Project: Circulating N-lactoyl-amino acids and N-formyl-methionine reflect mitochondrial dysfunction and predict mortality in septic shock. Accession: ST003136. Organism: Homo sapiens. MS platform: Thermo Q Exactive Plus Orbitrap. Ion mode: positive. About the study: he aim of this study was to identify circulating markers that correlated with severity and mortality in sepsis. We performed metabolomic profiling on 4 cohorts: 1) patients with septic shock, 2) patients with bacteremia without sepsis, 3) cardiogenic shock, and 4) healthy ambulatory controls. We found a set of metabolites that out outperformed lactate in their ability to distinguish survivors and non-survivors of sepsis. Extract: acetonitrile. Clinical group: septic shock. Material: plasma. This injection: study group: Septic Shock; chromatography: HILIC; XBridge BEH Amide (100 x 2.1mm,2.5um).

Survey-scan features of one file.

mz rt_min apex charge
176.011 4.82 1.1e5 -
469.286 4.82 1.1e5 -
406.079 4.82 1.0e5 -
116.047 4.82 7.4e4 -
320.197 4.82 6.9e4 -
194.102 4.82 6.6e4 -
281.030 4.82 6.5e4 -
181.046 4.82 5.4e4 -
767.349 4.82 5.3e4 -
292.065 4.82 4.8e4 -
147.113 4.82 4.8e4 -
203.043 4.82 4.8e4 -
101.035 4.82 4.4e4 -
198.021 4.82 4.4e4 -
188.070 4.82 4.2e4 -
205.097 4.82 4.2e4 -
93.021 4.82 4.0e4 -
269.161 4.82 3.8e4 -
158.064 4.82 3.1e4 -
328.102 4.84 6.6e5 1
386.155 4.84 6.4e5 -
201.984 4.84 5.7e5 -
119.016 4.84 5.5e5 -
159.113 4.84 1.7e5 -
169.058 4.84 1.2e5 -
147.076 4.84 1.1e5 -
136.043 4.84 1.1e5 -
319.063 4.84 1.0e5 -
170.079 4.84 7.6e4 -
337.109 4.84 7.5e4 -
212.114 4.84 7.2e4 -
120.011 4.84 6.9e4 -
89.071 4.84 4.7e4 -
110.060 4.86 8.9e5 1
175.071 4.86 6.5e5 -
118.090 4.86 4.8e5 -
475.192 4.86 3.5e5 -
497.081 4.86 2.1e5 -
98.035 4.86 1.4e5 -
307.095 4.86 1.1e5 -
279.134 4.86 8.4e4 -
473.995 4.86 6.4e4 -
115.050 4.86 5.2e4 -
159.064 4.86 3.1e4 -
74.024 4.88 7.7e5 -
119.083 4.88 2.8e5 -
155.081 4.88 2.5e5 -
157.097 4.88 2.0e5 -
115.061 4.88 1.4e5 -
118.045 4.88 1.3e5 -
453.117 4.88 1.2e5 -
354.191 4.88 1.1e5 -
162.050 4.88 1.1e5 -
118.101 4.88 1.0e5 -
137.027 4.88 9.7e4 -
161.094 4.88 9.1e4 -
315.127 4.88 8.4e4 -
295.151 4.88 7.9e4 -
73.078 4.88 7.3e4 -
140.071 4.88 7.0e4 -
337.142 4.88 5.1e4 -
373.160 4.88 5.0e4 -
145.061 4.88 4.9e4 -
172.097 4.88 4.1e4 -
784.582 4.88 3.9e4 -
523.047 4.90 7.4e5 1
398.033 4.90 7.1e5 1
254.138 4.90 7.1e5 1
243.101 4.90 6.4e5 1
104.082 4.90 5.7e5 -
259.094 4.90 5.7e5 1
773.076 4.90 4.1e5 -
275.068 4.90 4.1e5 -
212.103 4.90 4.0e5 1
130.050 4.90 3.5e5 -
108.011 4.90 3.3e5 -
158.081 4.90 2.7e5 -
273.018 4.90 2.6e5 -
493.130 4.90 2.6e5 -
228.098 4.90 2.4e5 -
545.029 4.90 2.0e5 -
127.021 4.90 1.8e5 -
120.102 4.90 1.8e5 -
795.059 4.90 1.7e5 -
196.072 4.90 1.6e5 -
670.044 4.90 1.2e5 -
817.041 4.90 1.1e5 -
208.064 4.90 1.1e5 -
143.049 4.90 1.0e5 -
230.046 4.90 7.2e4 -
315.105 4.90 5.5e4 -
90.055 4.90 5.4e4 -
328.067 4.90 5.1e4 -
283.082 4.90 4.7e4 -
477.213 4.90 3.9e4 -
628.127 4.90 3.7e4 -
251.036 4.92 5.7e5 -
420.015 4.92 4.2e5 1
188.128 4.92 3.6e5 -
85.028 4.92 3.5e5 -
167.048 4.92 2.7e5 -
300.175 4.92 2.0e5 -
128.107 4.92 1.5e5 -
163.978 4.92 1.3e5 -
567.011 4.92 1.3e5 -
99.067 4.92 1.2e5 -
198.074 4.92 1.1e5 -
150.000 4.92 1.1e5 -
127.019 4.92 9.1e4 -
187.071 4.92 8.3e4 -
393.127 4.92 8.0e4 -
588.993 4.92 6.7e4 -
159.009 4.92 6.2e4 -
435.989 4.92 6.0e4 -
176.092 4.92 5.7e4 -
114.055 4.94 5.3e5 -
316.136 4.94 5.0e5 1
128.071 4.94 3.7e5 -
174.112 4.94 3.6e5 -
294.154 4.94 3.3e5 -
207.130 4.94 3.2e5 -
170.042 4.94 3.1e5 -
322.157 4.94 3.0e5 -
441.997 4.94 2.0e5 -
381.105 4.94 1.5e5 -
295.000 4.94 1.4e5 -
463.979 4.94 1.4e5 -
184.091 4.94 7.8e4 -
397.079 4.94 7.0e4 -
154.047 4.96 4.2e5 -
185.960 4.96 3.4e5 -
204.108 4.96 3.0e5 -
316.982 4.96 2.7e5 -
204.221 4.96 2.5e5 -
180.102 4.96 2.5e5 -
350.049 4.96 1.9e5 -
475.063 4.96 1.8e5 -
171.981 4.96 1.2e5 -
408.007 4.96 1.1e5 -
332.956 4.96 8.1e4 -
95.024 4.96 7.7e4 -
113.035 4.96 6.9e4 -
189.030 4.96 5.3e4 -
205.121 4.98 6.0e5 -
407.238 4.98 4.6e5 -
206.136 4.98 4.2e5 -
410.257 4.98 3.0e5 -
100.076 5.00 3.9e5 -
586.358 5.00 2.8e5 1
357.278 5.00 2.4e5 -
208.140 5.00 2.1e5 -
201.073 5.00 1.7e5 -
147.121 5.00 1.1e5 -
76.076 5.00 6.7e4 -
160.034 5.02 7.5e5 -
224.068 5.02 7.0e5 -
184.058 5.02 6.9e5 -
251.136 5.02 6.6e5 -
116.077 5.02 6.3e5 -
168.063 5.02 5.8e5 -
167.031 5.02 5.0e5 -
252.115 5.02 4.7e5 -
95.060 5.02 4.3e5 -
244.165 5.02 3.2e5 -
197.090 5.02 3.0e5 -
188.176 5.02 2.8e5 -
230.152 5.02 2.3e5 -
212.092 5.02 1.4e5 -
613.295 5.02 1.2e5 -
221.076 5.02 9.9e4 -
242.079 5.02 9.3e4 -
413.083 5.02 8.2e4 -
195.074 5.04 7.5e5 -
160.037 5.04 6.2e5 -
175.108 5.04 6.0e5 -
228.086 5.04 5.5e5 -
204.030 5.04 4.4e5 -
166.083 5.04 3.0e5 -
96.044 5.04 2.8e5 -
408.073 5.04 2.7e5 -
359.124 5.04 2.7e5 -
167.074 5.04 2.6e5 -
168.102 5.04 2.6e5 -
156.073 5.04 2.6e5 -
503.113 5.04 2.5e5 -
228.010 5.04 1.6e5 -
414.094 5.04 1.4e5 -
286.119 5.04 1.2e5 -
371.217 5.04 1.1e5 -
187.108 5.04 1.1e5 -
419.103 5.04 7.1e4 -
122.096 5.04 7.0e4 -
330.098 5.04 6.4e4 -
82.065 5.04 5.5e4 -
134.092 5.05 7.6e5 -
158.092 5.05 4.3e5 -
591.313 5.05 3.6e5 1
219.047 5.05 3.6e5 -
131.081 5.05 3.5e5 -
224.113 5.05 3.5e5 -
227.064 5.05 3.1e5 -
339.038 5.05 2.5e5 -
157.097 5.05 2.4e5 -
225.068 5.05 2.1e5 -
374.035 5.05 2.0e5 -
142.086 5.05 2.0e5 -
541.082 5.05 2.0e5 -
221.042 5.05 1.9e5 -
430.161 5.05 1.7e5 -
230.133 5.05 1.6e5 -
782.567 5.05 1.6e5 -
231.134 5.05 1.3e5 -
212.103 5.05 1.3e5 -
292.150 5.05 1.3e5 -
136.037 5.05 1.1e5 -
267.131 5.05 1.1e5 -
388.132 5.05 1.1e5 -
547.102 5.05 1.1e5 -
71.062 5.05 1.0e5 -
386.124 5.05 9.0e4 -
113.071 5.05 7.1e4 -
126.091 5.05 7.1e4 -
267.059 5.05 6.5e4 -
135.080 5.05 6.0e4 -
127.087 5.05 5.8e4 -
418.024 5.05 5.7e4 -
97.076 5.05 5.5e4 -
402.145 5.05 5.4e4 -
145.097 5.07 8.1e5 -
395.156 5.07 3.0e5 -
102.055 5.07 2.6e5 -
350.084 5.07 1.7e5 -
359.135 5.07 1.6e5 -
189.087 5.07 9.9e4 -
160.108 5.07 8.9e4 -
111.092 5.07 7.8e4 -
246.084 5.07 5.2e4 -
182.048 5.09 8.3e5 -
118.122 5.09 5.2e5 -
221.063 5.09 4.9e5 -
567.277 5.09 4.6e5 1
225.046 5.09 4.6e5 -
116.113 5.09 4.3e5 -
177.087 5.09 3.2e5 -
230.113 5.09 2.7e5 -
116.080 5.09 2.6e5 -
227.083 5.09 2.6e5 -
528.133 5.09 2.5e5 1
643.379 5.09 2.0e5 -
288.084 5.09 1.8e5 -
247.060 5.09 1.7e5 -
98.060 5.09 1.4e5 -
346.055 5.09 1.2e5 -
519.101 5.09 1.2e5 -
187.071 5.09 1.1e5 -
780.550 5.09 1.0e5 -
217.118 5.09 1.0e5 -
115.062 5.09 8.7e4 -
103.050 5.09 8.3e4 -
95.049 5.09 8.0e4 -
159.113 5.09 7.4e4 -
115.087 5.09 7.0e4 -
525.121 5.09 6.5e4 -
87.055 5.09 5.8e4 -
120.081 5.11 8.6e5 1
245.149 5.11 8.2e5 1
648.335 5.11 7.6e5 1
80.948 5.11 7.4e5 -
86.060 5.11 4.9e5 -
161.128 5.11 3.8e5 -
123.044 5.11 3.3e5 -
509.163 5.11 3.3e5 -
390.105 5.11 3.1e5 -
264.570 5.11 3.0e5 -
261.088 5.11 2.8e5 -
403.142 5.11 2.8e5 -
416.264 5.11 2.8e5 -
203.139 5.11 2.7e5 -
129.066 5.11 2.6e5 -
504.207 5.11 2.5e5 -
396.126 5.11 2.2e5 -
169.058 5.11 2.2e5 -
108.048 5.11 2.1e5 -
243.095 5.11 2.0e5 -
160.060 5.11 2.0e5 -
478.089 5.11 1.8e5 -
119.049 5.11 1.8e5 -
196.082 5.11 1.6e5 -
386.146 5.11 1.5e5 -
215.999 5.11 1.3e5 -
205.097 5.11 1.1e5 -
137.079 5.11 1.0e5 -
345.129 5.11 1.0e5 -
96.922 5.11 9.6e4 -
203.033 5.11 8.6e4 -
289.089 5.11 8.5e4 -
501.198 5.11 8.0e4 -
261.011 5.11 7.9e4 -
438.096 5.11 7.9e4 -
207.066 5.11 7.7e4 -
433.127 5.11 7.5e4 -
195.062 5.11 7.1e4 -
104.053 5.11 6.8e4 -
146.060 5.11 6.7e4 -
196.865 5.11 6.5e4 -
108.044 5.11 4.0e4 -
626.353 5.13 5.6e5 1
145.108 5.13 4.8e5 -
186.076 5.13 3.4e5 1
221.113 5.13 3.0e5 -
82.945 5.13 2.7e5 -
119.016 5.13 2.6e5 -
126.055 5.13 2.4e5 -
331.128 5.13 2.1e5 -
272.076 5.13 1.4e5 -
110.071 5.13 1.4e5 -
392.166 5.13 1.3e5 -
178.071 5.13 1.3e5 -
148.060 5.13 8.1e4 -
144.982 5.13 7.8e4 -
103.054 5.13 7.0e4 -
201.087 5.13 6.4e4 -
204.087 5.15 9.1e5 1
150.077 5.15 6.9e5 -
123.055 5.15 5.3e5 -
150.058 5.15 5.1e5 -
177.033 5.15 4.6e5 -
115.050 5.15 3.9e5 -
133.061 5.15 3.5e5 -
203.061 5.15 3.4e5 -
130.050 5.15 3.0e5 -
241.129 5.15 2.2e5 -
454.601 5.15 1.7e5 -
133.032 5.15 1.4e5 -
155.043 5.15 1.4e5 -
481.218 5.15 1.4e5 -
283.116 5.15 1.3e5 -
430.172 5.15 1.2e5 -
210.073 5.15 1.2e5 -
194.048 5.15 1.1e5 -
87.044 5.15 1.1e5 -
435.125 5.15 1.0e5 -
158.058 5.15 1.0e5 -
133.097 5.15 8.0e4 -
415.132 5.15 7.7e4 -
761.587 5.15 7.5e4 -
408.179 5.15 6.2e4 -
153.066 5.15 5.4e4 -
145.050 5.17 7.4e5 -
517.063 5.17 5.9e5 1
89.042 5.17 5.8e5 -
163.060 5.17 4.8e5 -
97.028 5.17 4.7e5 -
151.070 5.17 4.5e5 -
127.039 5.17 4.2e5 -
168.096 5.17 4.0e5 1
144.066 5.17 3.3e5 -
334.093 5.17 2.6e5 -
102.045 5.17 2.6e5 -
365.105 5.17 2.4e5 -
239.106 5.17 2.1e5 -
203.114 5.17 2.0e5 -
109.029 5.17 1.9e5 -
209.092 5.17 1.7e5 -
238.074 5.17 1.7e5 -
169.080 5.17 1.7e5 -
133.059 5.17 1.5e5 -
213.123 5.17 1.5e5 -
340.113 5.17 1.3e5 -
185.103 5.17 1.0e5 -
201.044 5.17 1.0e5 -
271.074 5.17 9.6e4 -
214.118 5.17 9.4e4 -
294.100 5.17 8.4e4 -
438.588 5.17 8.2e4 -
317.128 5.17 8.1e4 -
227.103 5.17 7.5e4 -
360.150 5.17 6.9e4 -
115.049 5.17 6.5e4 -
158.129 5.17 5.2e4 -
243.134 5.17 4.1e4 -
269.074 5.19 6.1e5 -
436.035 5.19 5.8e5 -
246.145 5.19 2.3e5 -
248.090 5.19 2.1e5 -
342.139 5.19 1.9e5 -
126.012 5.19 1.3e5 -
99.044 5.19 1.0e5 -
228.159 5.19 9.0e4 -
409.112 5.19 8.1e4 -
328.139 5.19 7.9e4 -
293.098 5.19 7.9e4 -
72.044 5.19 7.2e4 -
148.079 5.19 3.7e4 -
162.076 5.21 9.0e5 -
317.056 5.21 5.9e5 1
347.095 5.21 5.4e5 1
246.170 5.21 2.7e5 -
758.569 5.21 2.7e5 1
209.065 5.21 2.1e5 -
